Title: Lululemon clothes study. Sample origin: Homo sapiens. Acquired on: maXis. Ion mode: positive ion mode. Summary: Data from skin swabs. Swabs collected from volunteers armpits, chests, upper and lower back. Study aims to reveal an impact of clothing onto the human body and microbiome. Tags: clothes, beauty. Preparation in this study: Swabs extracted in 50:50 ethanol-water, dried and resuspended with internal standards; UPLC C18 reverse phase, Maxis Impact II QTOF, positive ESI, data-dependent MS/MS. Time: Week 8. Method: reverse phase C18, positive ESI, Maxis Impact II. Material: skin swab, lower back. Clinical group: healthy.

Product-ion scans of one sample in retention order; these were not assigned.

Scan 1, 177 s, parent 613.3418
strong (>30%): 367.209 369.222 613.342
medium (5-30%): 137.054 139.034 153.056 155.028 167.079 178.062 179.066 184.073 216.063 227.165 267.149 300.178 349.193 351.149 365.161 367.173 369.160 379.162 401.183

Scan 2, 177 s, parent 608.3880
strong (>30%): 143.111 169.028 178.139 267.159 284.083 325.196 353.164 363.187 365.189 366.196 367.164 367.207 381.183 383.149 430.131 529.335 591.365 605.658 606.003 606.237 606.332 608.387

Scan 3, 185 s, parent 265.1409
strong (>30%): 265.142
medium (5-30%): 173.062 190.114 205.086 207.097 209.117 220.140 231.132 249.149
weak (<5%): 109.061 139.107 143.107 155.108 167.104 191.107 193.078 204.075 217.091 222.088 229.120 231.078 255.109

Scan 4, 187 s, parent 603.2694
strong (>30%): 415.164
medium (5-30%): 169.052 205.077 227.060 240.104 245.001 245.071 249.146 263.078 264.077 265.109 267.152 290.164 305.129 307.104 307.153 323.144 381.257 397.134 481.104 516.842 601.353

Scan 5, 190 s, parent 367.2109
strong (>30%): 365.193 367.210
medium (5-30%): 93.070 120.096 123.043 139.060 174.101 177.128 180.064 189.050 189.093 207.107 221.148 244.070 251.089 273.147 286.184 299.071 305.101 306.190 327.117 333.120

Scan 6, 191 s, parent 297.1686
strong (>30%): 175.117 237.086 261.160 279.152 297.170
medium (5-30%): 97.067 107.085 121.028 173.133 177.077 183.099 195.081 199.065 212.083 246.111 252.052 279.091 281.137 281.180 282.023 285.061 288.085

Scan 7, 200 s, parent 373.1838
strong (>30%): 373.185
medium (5-30%): 95.086 98.067 99.043 111.082 155.107 163.082 173.094 177.120 181.037 199.028 221.079 226.101 231.102 283.137 303.090 320.135 336.185 348.096 356.224 358.276 371.212

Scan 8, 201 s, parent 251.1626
strong (>30%): 251.163
medium (5-30%): 93.072 95.080 127.078 150.138 161.120 170.101 175.101 179.042 191.068 195.084 205.037 206.111 210.072 211.003 217.157 222.067 235.097 235.152
weak (<5%): 221.160 227.970 235.131

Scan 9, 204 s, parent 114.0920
strong (>30%): 114.092
medium (5-30%): 96.079

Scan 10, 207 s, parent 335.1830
strong (>30%): 335.183
medium (5-30%): 137.059 165.095 165.130 167.068 168.072 171.116 173.093 181.086 193.138 202.133 223.042 243.131 253.099 273.114 273.143 283.157 299.236 302.064 317.219 326.159 332.124

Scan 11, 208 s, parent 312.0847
strong (>30%): 108.049 143.107 144.107 156.024 171.124 175.075 183.115 184.102 191.112 197.139 201.039 205.117 217.159 220.098 225.109 245.100 250.181 263.078 280.072 293.132 293.162 294.221

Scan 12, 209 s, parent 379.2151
strong (>30%): 181.048 319.156 377.201 379.211
medium (5-30%): 88.072 107.051 147.135 163.075 188.107 193.123 194.075 197.114 209.118 229.102 234.124 235.146 252.948 256.189 326.145 354.049 354.197 372.109

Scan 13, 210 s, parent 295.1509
strong (>30%): 91.058 93.073 186.088 257.072 277.101 277.141 279.177 293.180 295.149
medium (5-30%): 119.089 129.088 139.107 149.049 170.078 179.106 184.108 223.060 249.114 252.122 275.119 283.117 289.106

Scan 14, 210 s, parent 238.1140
strong (>30%): 169.121 171.111 238.116
medium (5-30%): 86.058 109.061 137.059 150.192 154.095 154.825 161.132 194.117 198.110 207.090 209.060 209.115 217.157 219.101 221.133 221.154 222.153 226.155 230.098

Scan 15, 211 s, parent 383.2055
strong (>30%): 93.029 93.070 97.028 104.110 115.073 127.031 135.080 165.097 195.103 197.069 197.116 209.122 214.130 248.114 249.119 324.145 347.179 367.208 381.185 381.226 383.207
medium (5-30%): 113.084

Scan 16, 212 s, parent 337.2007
strong (>30%): 335.134 337.201
medium (5-30%): 107.053 117.092 131.062 147.081 151.059 159.096 159.116 188.121 209.086 211.069 213.120 260.131 264.125 265.146 301.086 318.171 318.220 319.138 319.187 335.177

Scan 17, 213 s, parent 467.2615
strong (>30%): 465.246 467.258
medium (5-30%): 94.067 109.063 128.072 138.030 165.091 173.088 180.960 250.160 251.123 291.196 298.183 309.161 323.149 335.174 349.169 397.660 409.215 449.246 465.215 465.294

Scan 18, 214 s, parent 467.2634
strong (>30%): 465.242 467.265
medium (5-30%): 109.120 121.069 121.095 149.093 165.092 229.157 239.089 250.159 251.121 281.060 291.162 305.137 307.172 347.116 351.172 351.224 363.269 407.250 447.186 449.240

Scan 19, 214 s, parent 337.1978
strong (>30%): 130.056 139.076 183.064 197.136 319.183 320.142 320.186 335.111 337.195
medium (5-30%): 99.079 113.059 180.091 197.080 198.097 211.139 239.158 265.096 285.178 293.283 317.142 326.718 335.178

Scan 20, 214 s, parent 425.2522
strong (>30%): 121.085 125.099 151.077 161.084 177.134 212.072 233.153 285.125 294.177 405.226 423.233 425.251
medium (5-30%): 83.053 133.099 209.081 229.114 251.127 254.115 275.079 297.095 297.156 335.151

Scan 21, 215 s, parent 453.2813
strong (>30%): 451.266 453.280
medium (5-30%): 107.087 181.126 189.133 190.117 191.071 195.106 219.136 225.105 226.125 245.110 253.149 279.130 279.164 307.139 309.179 336.151 351.185 404.220 417.256 435.264

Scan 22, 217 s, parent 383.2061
strong (>30%): 123.044 262.090 289.136 383.206
medium (5-30%): 81.067 95.086 99.045 119.079 120.087 121.071 127.042 129.090 151.074 151.103 161.097 167.068 167.130 185.114 205.123 245.157 323.174 381.174

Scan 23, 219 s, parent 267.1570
strong (>30%): 267.155
medium (5-30%): 111.080 111.096 121.069 121.104 137.061 149.088 150.099 167.038 177.118 190.076 195.100 204.075 205.091 210.124 220.104 241.201 245.978 248.138 249.155 251.160 265.140

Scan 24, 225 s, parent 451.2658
strong (>30%): 245.137 449.252 451.266
medium (5-30%): 125.100 168.878 172.063 177.096 187.101 189.114 228.128 242.120 250.124 251.131 287.145 319.120 335.179 348.174 364.180 395.155 431.233 432.241 433.247

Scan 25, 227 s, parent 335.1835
strong (>30%): 149.057 254.137 294.235 335.185
medium (5-30%): 121.100 123.034 167.071 189.127 218.094 225.033 245.151 247.216 263.068 267.200 290.140 291.152 297.915 299.185 299.216 307.185 309.251 314.159

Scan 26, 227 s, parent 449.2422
strong (>30%): 125.097 137.061 151.064 159.081 163.057 170.128 221.115 227.130 228.127 233.079 237.113 245.141 251.126 265.112 279.160 334.155 335.188 411.197 411.302 429.217 431.228 447.197

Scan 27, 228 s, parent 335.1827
strong (>30%): 335.181
medium (5-30%): 97.069 119.094 143.102 151.076 159.111 167.070 168.087 176.070 180.080 227.069 243.088 250.092 253.179 256.042 275.178 277.114 302.168 303.121 317.219 326.176 333.167

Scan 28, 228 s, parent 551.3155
strong (>30%): 205.086 251.152 265.142 337.199 351.217 509.277 531.610 535.344 538.197 551.313
medium (5-30%): 161.100 181.126 210.101 249.158 257.107 351.178 371.226 391.222 415.208 484.136 518.310 549.312

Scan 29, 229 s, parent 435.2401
strong (>30%): 433.253 435.234
medium (5-30%): 99.083 133.101 151.082 189.116 205.057 205.087 235.091 247.145 263.101 304.169 318.182 330.106 344.187 350.184 367.124 377.227 378.176 384.882 426.723 433.222

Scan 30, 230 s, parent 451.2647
strong (>30%): 449.252 451.267
medium (5-30%): 99.043 124.085 171.101 175.115 196.098 213.109 225.113 231.120 233.153 245.134 249.146 261.131 275.149 294.147 413.217 416.281 431.227 435.232 449.122 449.223

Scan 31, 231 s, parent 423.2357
strong (>30%): 153.056 170.039 174.075 223.143 225.109 234.128 245.131 246.219 267.089 306.163 335.177 387.198 421.218 423.238
medium (5-30%): 86.067 123.041 149.096 156.069 189.109 283.181 314.131 351.180

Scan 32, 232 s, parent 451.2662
strong (>30%): 251.163 451.267
medium (5-30%): 136.086 198.102 205.123 207.055 209.121 213.108 223.097 225.109 249.158 250.146 251.123 252.167 293.136 335.184 363.178 387.246 393.182 393.229 431.219 449.247

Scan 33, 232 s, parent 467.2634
strong (>30%): 251.162 309.162 450.255 465.240 465.279 467.262
medium (5-30%): 127.118 135.080 139.039 139.085 181.046 207.100 218.998 227.168 251.123 261.127 263.078 297.122 305.181 367.219 377.236 432.270

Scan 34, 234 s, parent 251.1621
strong (>30%): 251.160
medium (5-30%): 123.082 127.114 169.123 175.106 190.095 209.112 223.146 230.125 235.103
weak (<5%): 117.142 157.138 175.148 187.116 192.171 196.077 212.089 220.089 227.114 228.111 232.093 233.110

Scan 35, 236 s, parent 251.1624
strong (>30%): 251.159
medium (5-30%): 107.086 109.065 123.095 125.097 135.077 179.105 186.825 193.121 195.019 226.996 230.037 233.149 234.944 235.130 235.167 249.110
weak (<5%): 129.009

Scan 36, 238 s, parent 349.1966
strong (>30%): 347.181 349.200
medium (5-30%): 95.084 101.061 113.061 121.071 129.050 131.085 151.076 175.072 179.063 183.101 209.124 236.106 266.227 275.125 291.157 305.180 313.178 315.194 325.110 333.203

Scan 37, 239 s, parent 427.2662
strong (>30%): 226.083 333.709 391.248 427.266
medium (5-30%): 99.047 129.050 141.091 205.118 226.121 226.143 263.198 284.187 285.064 311.061 325.183 333.175 379.285 389.188 391.220 411.278 424.271 425.249

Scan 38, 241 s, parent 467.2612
strong (>30%): 251.121 467.264
medium (5-30%): 130.086 167.065 183.091 187.071 194.128 197.010 197.086 226.152 227.133 233.111 233.168 243.113 245.152 261.107 314.148 316.164 431.256 447.255 465.180 465.254

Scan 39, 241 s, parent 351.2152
strong (>30%): 135.083 333.211 349.196 351.211
medium (5-30%): 99.033 108.088 109.070 114.095 123.069 147.115 161.092 179.076 181.086 183.120 196.075 241.064 249.098 274.195 279.134 329.126 333.169 349.139

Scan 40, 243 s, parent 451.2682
strong (>30%): 451.264
medium (5-30%): 81.069 97.099 99.043 121.025 125.110 209.074 228.140 245.136 251.123 265.102 335.184 337.184 361.248 393.220 411.212 413.244 431.270 433.202 433.250 449.219 449.254

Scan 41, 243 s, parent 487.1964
strong (>30%): 125.096 149.063 184.072 189.034 190.089 207.173 208.140 209.115 251.133 260.140 261.110 325.147 326.143 373.681 433.238 467.277 485.236
medium (5-30%): 147.120 224.093 267.065 267.112 284.106

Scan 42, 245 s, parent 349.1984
strong (>30%): 349.196
medium (5-30%): 113.125 141.091 162.092 165.028 165.082 169.118 183.099 184.108 191.104 195.106 235.140 239.089 251.073 293.175 297.156 304.096 331.211 333.172 333.203 338.187 347.179

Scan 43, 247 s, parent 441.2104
strong (>30%): 441.211
medium (5-30%): 95.083 123.085 147.077 153.088 180.093 193.083 197.142 209.046 227.153 233.098 237.108 247.034 261.118 263.079 338.162 345.174 351.108 400.273 425.235 439.125 439.232

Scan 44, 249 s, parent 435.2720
strong (>30%): 435.273
medium (5-30%): 124.083 125.097 150.094 169.051 183.107 187.095 190.084 203.128 229.060 233.082 235.094 250.134 259.098 333.185 341.198 345.201 376.231 401.214 417.238 433.235 433.262

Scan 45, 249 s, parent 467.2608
strong (>30%): 223.134 465.247 465.292 467.259
medium (5-30%): 85.060 96.091 137.061 149.134 180.109 189.075 193.121 223.095 233.101 239.102 249.117 251.130 265.153 267.156 268.128 292.121 335.213 428.279

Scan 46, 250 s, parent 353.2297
strong (>30%): 353.229
medium (5-30%): 85.014 121.098 153.093 155.110 161.097 165.085 167.110 175.025 182.119 191.101 195.100 241.117 254.130 263.136 287.119 289.062 307.150 327.697 334.219 335.173 351.216

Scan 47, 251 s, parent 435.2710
strong (>30%): 433.258 435.274
medium (5-30%): 91.054 121.104 143.107 145.091 147.120 164.078 167.104 179.034 204.134 209.161 230.137 303.165 342.217 347.216 362.241 391.231 408.125 416.232 417.274 433.226

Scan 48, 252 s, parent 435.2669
strong (>30%): 433.222 433.256 435.270
medium (5-30%): 163.110 179.108 205.077 207.098 226.047 231.172 239.145 266.129 270.140 279.180 289.191 291.070 291.194 292.198 321.208 379.257 400.206 417.232 417.271

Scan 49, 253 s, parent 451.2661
strong (>30%): 225.096 309.173 351.213 433.257 449.250 451.268
medium (5-30%): 85.065 126.063 137.064 172.986 173.133 209.138 283.157 285.114 289.143 333.198 359.181 417.277 420.129 431.227 433.177 449.147

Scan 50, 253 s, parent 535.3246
strong (>30%): 533.312 535.323
medium (5-30%): 99.037 125.059 131.032 149.059 160.067 177.058 211.142 244.089 273.114 277.144 281.842 292.148 309.205 323.984 358.261 368.174 377.189 384.308 419.240 434.297

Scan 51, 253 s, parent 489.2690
strong (>30%): 107.089 149.059 165.092 181.070 189.119 213.102 227.132 239.154 261.060 264.177 277.181 283.151 287.092 305.149 310.177 346.089 351.232 366.193 389.160 453.255 455.189 473.253

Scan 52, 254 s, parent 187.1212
strong (>30%): 187.123
medium (5-30%): 97.099 125.099 168.108 169.116 177.060 181.121

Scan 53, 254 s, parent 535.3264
strong (>30%): 535.322
medium (5-30%): 227.122 253.211 255.138 267.151 269.131 308.211 319.149 322.109 323.159 334.176 337.175 355.091 377.186 397.090 419.234 421.256 461.226 519.303 533.294 533.375 533.524

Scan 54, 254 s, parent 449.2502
strong (>30%): 373.211 449.252
medium (5-30%): 99.045 107.101 139.041 165.144 184.114 206.083 217.145 219.143 245.142 251.126 259.146 312.095 333.197 349.194 365.158 414.235 430.254 431.226 447.224 447.253

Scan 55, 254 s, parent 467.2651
strong (>30%): 190.156 220.143 268.122 348.190 360.678 465.224 465.279 467.259
medium (5-30%): 99.044 105.074 114.089 140.048 153.051 157.101 167.033 229.196 251.125 259.101 259.156 278.165 353.120 392.196

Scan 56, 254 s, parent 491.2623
strong (>30%): 163.113 189.110 227.128 291.173 319.160 335.179 489.248 491.264
medium (5-30%): 101.045 157.106 197.058 207.099 225.081 225.132 227.100 251.164 315.145 341.195 380.073 435.296 471.258 475.305

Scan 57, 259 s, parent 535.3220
strong (>30%): 533.308 535.323
medium (5-30%): 125.096 161.097 221.093 241.059 249.089 251.122 277.082 309.166 319.154 338.112 338.228 363.211 377.194 419.243 425.207 451.708 501.285 501.322 515.265 533.280

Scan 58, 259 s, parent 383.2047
strong (>30%): 381.228 383.204
medium (5-30%): 85.032 149.101 161.097 167.102 185.131 194.081 227.114 239.128 243.140 248.116 283.138 291.203 306.149 331.179 337.164 339.167 347.224 367.188 367.218 381.163

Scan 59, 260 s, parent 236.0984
strong (>30%): 97.095 123.080 125.056 125.088 149.100 150.062 155.083 177.160 181.051 209.047 217.121 226.110 227.054 227.105

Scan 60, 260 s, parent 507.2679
strong (>30%): 351.188 393.189 505.298 505.328
medium (5-30%): 91.054 137.058 181.088 191.110 199.143 201.109 227.126 233.150 236.096 245.140 252.131 287.149 301.234 316.185 317.163 415.235 483.181 505.274

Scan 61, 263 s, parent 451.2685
strong (>30%): 125.097 127.076 166.100 211.125 351.208 415.232 449.174 449.253 449.285 451.262
medium (5-30%): 91.062 113.061 203.144 219.042 222.150 227.123 237.099 308.188 317.128 361.162 422.137 444.722

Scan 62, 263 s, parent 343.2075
strong (>30%): 343.210
medium (5-30%): 95.102 99.079 124.094 125.101 125.137 137.099 139.074 147.082 152.035 189.128 199.062 205.119 253.043 260.183 268.194 293.220 299.196 322.188 325.242 333.164 341.187

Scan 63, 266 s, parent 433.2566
strong (>30%): 229.137 415.259 417.265 431.259 433.254
medium (5-30%): 100.052 164.070 166.063 173.117 177.128 183.104 184.053 195.100 217.074 235.176 245.129 271.198 303.103 309.180 359.233 401.214 431.352
